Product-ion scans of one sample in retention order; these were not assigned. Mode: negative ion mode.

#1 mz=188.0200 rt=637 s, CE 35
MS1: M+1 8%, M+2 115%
**LARGE, > 25 %** 161.0091	118.0032
**MEDIUM, 5–25 %** 160.0139	148.9599	145.0132	117.0078	90.0082	65.9970	65.0131
**SMALL, ≤ 5 %** 126.0992	117.0196

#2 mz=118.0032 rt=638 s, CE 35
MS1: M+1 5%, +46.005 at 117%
**LARGE, > 25 %** 118.0032
**MEDIUM, 5–25 %** 65.9971
**SMALL, ≤ 5 %** 95.9506	74.0313	74.0233

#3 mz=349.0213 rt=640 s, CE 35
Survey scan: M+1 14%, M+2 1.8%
**LARGE, > 25 %** 349.0203	165.0192
**MEDIUM, 5–25 %** 321.0263	294.0156	293.0320	266.0210	206.0098	190.0143	157.0142

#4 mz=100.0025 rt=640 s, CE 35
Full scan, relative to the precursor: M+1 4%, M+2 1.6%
**LARGE, > 25 %** 100.0025	72.9916
**SMALL, ≤ 5 %** 82.0283

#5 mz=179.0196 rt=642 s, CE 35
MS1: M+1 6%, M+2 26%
**LARGE, > 25 %** 136.0137	109.0028	65.9970	65.0130
**MEDIUM, 5–25 %** 179.0219	152.0084	108.0188	93.0079

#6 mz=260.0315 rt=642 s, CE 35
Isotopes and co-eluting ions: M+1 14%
**LARGE, > 25 %** 217.0255	190.0145

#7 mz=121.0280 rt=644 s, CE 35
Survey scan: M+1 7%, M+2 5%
**LARGE, > 25 %** 121.0281	65.9971
**MEDIUM, 5–25 %** 94.0285	93.0332
**SMALL, ≤ 5 %** 94.9917

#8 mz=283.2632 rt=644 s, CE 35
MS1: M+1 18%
**LARGE, > 25 %** 283.2631
**SMALL, ≤ 5 %** 256.0366	229.0258	190.0147	135.9434

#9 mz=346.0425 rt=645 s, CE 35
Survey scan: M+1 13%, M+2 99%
**LARGE, > 25 %** 276.0264	206.0095
**MEDIUM, 5–25 %** 319.0323	286.0108	260.0319	205.0253	190.0145
**SMALL, ≤ 5 %** 180.0301

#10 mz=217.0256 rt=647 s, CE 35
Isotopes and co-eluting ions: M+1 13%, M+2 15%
**LARGE, > 25 %** 217.0255	190.0145
**SMALL, ≤ 5 %** 96.9587

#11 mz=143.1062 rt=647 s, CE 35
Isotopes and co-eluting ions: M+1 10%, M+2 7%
**LARGE, > 25 %** 143.1062
**MEDIUM, 5–25 %** 100.0025	99.0799	99.0437
**SMALL, ≤ 5 %** 126.0544	125.0592	125.0234	116.0238	115.0383	113.0228	100.0752	100.0389	99.9243	97.0644	89.0131	87.0437	87.0073	85.0280	83.0488	74.0231	73.0280	72.9916	71.0488	71.0122	69.0329	65.9970	59.0124	57.0330

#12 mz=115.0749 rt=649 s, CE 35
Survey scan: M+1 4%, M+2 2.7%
**LARGE, > 25 %** 115.0749	71.0487
**MEDIUM, 5–25 %** 59.0125
**SMALL, ≤ 5 %** 98.0232	97.0282	89.0128	87.0549	74.9922	74.0232	72.0440	71.0124

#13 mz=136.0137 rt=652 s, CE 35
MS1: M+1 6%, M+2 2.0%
**LARGE, > 25 %** 136.0137	65.9971	65.0131
**MEDIUM, 5–25 %** 109.9405	109.0028	93.0079

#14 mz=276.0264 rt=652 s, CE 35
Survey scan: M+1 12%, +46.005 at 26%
**LARGE, > 25 %** 206.0096
**MEDIUM, 5–25 %** 276.0274	205.0256	190.0146	180.0302
**SMALL, ≤ 5 %** 178.0142

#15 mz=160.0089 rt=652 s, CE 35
**LARGE, > 25 %** 133.0030	117.0192	105.0080	90.0083	89.0130	65.9970	65.0130
**MEDIUM, 5–25 %** 133.0643	133.0139	130.0494	128.0112	118.0034	116.0490	102.0081	101.0227	88.0389	87.0071	85.0280	77.0129	75.9932	73.0280	71.0122	59.0123
**SMALL, ≤ 5 %** 132.0191	116.0241	113.0230	76.9897

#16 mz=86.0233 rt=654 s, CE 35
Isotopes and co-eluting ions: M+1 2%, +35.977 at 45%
**LARGE, > 25 %** 86.0232
**SMALL, ≤ 5 %** 59.0123

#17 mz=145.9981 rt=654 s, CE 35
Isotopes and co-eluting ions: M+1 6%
**LARGE, > 25 %** 145.9982	65.9971
**MEDIUM, 5–25 %** 102.0082

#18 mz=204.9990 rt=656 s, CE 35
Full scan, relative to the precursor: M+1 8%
**LARGE, > 25 %** 149.9929	133.9981
**MEDIUM, 5–25 %** 178.0140	177.9882	161.9932	102.0083	90.0082
**SMALL, ≤ 5 %** 121.9981	89.9970

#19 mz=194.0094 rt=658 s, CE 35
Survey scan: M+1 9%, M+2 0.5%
**LARGE, > 25 %** 194.0094	102.0083	65.9971

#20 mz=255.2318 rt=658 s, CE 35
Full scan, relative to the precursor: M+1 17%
**LARGE, > 25 %** 255.2320

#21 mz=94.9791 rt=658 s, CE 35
**LARGE, > 25 %** 94.9792	76.9686

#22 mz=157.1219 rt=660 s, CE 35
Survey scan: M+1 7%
**LARGE, > 25 %** 157.1220	102.0083
**MEDIUM, 5–25 %** 130.0032	113.0593	90.9699
**SMALL, ≤ 5 %** 113.0953	83.0122

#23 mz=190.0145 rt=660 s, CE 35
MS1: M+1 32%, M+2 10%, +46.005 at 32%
**LARGE, > 25 %** 190.0145
**SMALL, ≤ 5 %** 164.0088	141.9350	136.9979	121.0029	120.0188	114.0080	111.0073	93.0077	87.0072	65.9969	65.0130

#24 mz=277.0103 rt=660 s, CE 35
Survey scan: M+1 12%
**LARGE, > 25 %** 206.0096
**MEDIUM, 5–25 %** 277.0103	207.0128
**SMALL, ≤ 5 %** 190.0147

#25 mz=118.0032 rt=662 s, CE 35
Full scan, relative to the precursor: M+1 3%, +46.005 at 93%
**LARGE, > 25 %** 118.0033
**MEDIUM, 5–25 %** 65.9971
**SMALL, ≤ 5 %** 88.9444	74.0313	74.0231	73.0280	72.0073	59.0122	53.9575

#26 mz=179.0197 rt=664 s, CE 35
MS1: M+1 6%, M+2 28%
**LARGE, > 25 %** 136.0137	109.0028	65.9970	65.0131
**MEDIUM, 5–25 %** 179.0218	152.0085	108.0188
**SMALL, ≤ 5 %** 93.0080	87.0073

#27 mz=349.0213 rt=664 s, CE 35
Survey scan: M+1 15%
**LARGE, > 25 %** 349.0204	165.0193
**MEDIUM, 5–25 %** 321.0262	294.0156	293.0321	266.0211	190.0144	157.0142
**SMALL, ≤ 5 %** 206.0096

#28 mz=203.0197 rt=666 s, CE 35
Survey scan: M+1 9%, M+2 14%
**LARGE, > 25 %** 176.0088	133.0029	121.0029
**MEDIUM, 5–25 %** 160.0140	148.9977	105.0079	89.0130	77.0131
**SMALL, ≤ 5 %** 132.0187

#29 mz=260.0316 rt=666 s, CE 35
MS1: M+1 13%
**LARGE, > 25 %** 217.0256	190.0145

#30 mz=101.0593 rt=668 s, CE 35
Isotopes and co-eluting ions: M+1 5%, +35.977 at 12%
**LARGE, > 25 %** 101.0593	60.9917
**MEDIUM, 5–25 %** 56.9944
**SMALL, ≤ 5 %** 73.0280	60.0077	58.0284

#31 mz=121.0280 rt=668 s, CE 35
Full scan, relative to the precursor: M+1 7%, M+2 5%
**LARGE, > 25 %** 121.0281	65.9971
**MEDIUM, 5–25 %** 94.9915	94.0284	93.0331
**SMALL, ≤ 5 %** 76.0378	66.0332

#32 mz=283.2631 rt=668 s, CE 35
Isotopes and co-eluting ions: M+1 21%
**LARGE, > 25 %** 283.2631
**SMALL, ≤ 5 %** 256.0370	229.0260	190.0146	135.9437

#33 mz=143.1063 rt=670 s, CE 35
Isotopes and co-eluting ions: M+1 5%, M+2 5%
**LARGE, > 25 %** 143.1062
**MEDIUM, 5–25 %** 100.0025	99.0800	99.0437
**SMALL, ≤ 5 %** 125.0593	117.0079	116.0235	115.0859	115.0384	113.0228	102.0547	100.0752	100.0466	100.0389	99.9241	99.0183	99.0072	97.0644	97.0281	89.0130	87.0073	85.0278	83.0489	73.0281	71.0486	71.0123	69.0330	59.0124	57.0330

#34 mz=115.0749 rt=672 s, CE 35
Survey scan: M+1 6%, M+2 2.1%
**LARGE, > 25 %** 115.0749	71.0487
**MEDIUM, 5–25 %** 59.0124
**SMALL, ≤ 5 %** 98.0231	97.0393	97.0280	89.0129	87.0547	74.9923	74.0232	72.0439	71.0122

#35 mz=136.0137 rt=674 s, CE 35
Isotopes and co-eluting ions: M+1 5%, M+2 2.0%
**LARGE, > 25 %** 136.0137	109.9405	65.9971	65.0131
**MEDIUM, 5–25 %** 109.0029	93.0079

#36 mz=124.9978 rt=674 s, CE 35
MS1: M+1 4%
**LARGE, > 25 %** 124.9978
**SMALL, ≤ 5 %** 81.9378	81.0078	73.9415

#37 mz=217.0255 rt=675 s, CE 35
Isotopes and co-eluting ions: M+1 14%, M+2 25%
**LARGE, > 25 %** 190.0145
**MEDIUM, 5–25 %** 217.0257

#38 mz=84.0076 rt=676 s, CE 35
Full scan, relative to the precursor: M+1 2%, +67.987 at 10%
**LARGE, > 25 %** 84.0077	77.3697	67.2931	55.5586

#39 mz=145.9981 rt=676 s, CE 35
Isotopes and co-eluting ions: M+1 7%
**LARGE, > 25 %** 145.9982	65.9971
**MEDIUM, 5–25 %** 102.0083

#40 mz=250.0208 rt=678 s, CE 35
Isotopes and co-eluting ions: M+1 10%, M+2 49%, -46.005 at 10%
**LARGE, > 25 %** 180.0293	180.0039
**MEDIUM, 5–25 %** 222.0526	207.0414	207.0149	206.0095	196.0251	166.0530	136.9976	136.0135	109.0028	93.0080
**SMALL, ≤ 5 %** 133.9979	108.0189

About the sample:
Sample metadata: blank injection
